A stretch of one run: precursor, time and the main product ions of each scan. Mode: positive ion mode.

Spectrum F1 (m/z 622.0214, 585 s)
-----
267.946;2
269.941;2
274.935;2
287.949;1
289.947;3
331.955;4
333.954;2
353.961;2
393.969;4
413.976;2
415.970;2
455.987;3
475.996;4
477.989;8
540.004;21
541.008;2
558.016;5
622.029;100
-----

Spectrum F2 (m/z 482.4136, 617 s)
-----
128.070;5
138.130;11
156.067;6
184.135;26
212.132;15
230.146;7
436.415;100
437.418;33
482.420;28
-----

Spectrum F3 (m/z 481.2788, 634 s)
-----
184.135;9
436.414;29
437.416;7
481.284;100
-----

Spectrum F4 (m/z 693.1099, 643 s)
-----
188.148;5
234.150;15
235.159;7
551.500;18
552.506;9
693.117;100
-----

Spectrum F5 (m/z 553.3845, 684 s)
-----
263.203;5
313.184;100
314.187;15
315.182;5
553.388;13
-----

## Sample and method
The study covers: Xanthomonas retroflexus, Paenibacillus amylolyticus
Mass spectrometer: microTOF LC
This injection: time: 24 h; extract: pooled methanol, butanol and ethyl acetate; medium: 50% tryptic soy agar
Title: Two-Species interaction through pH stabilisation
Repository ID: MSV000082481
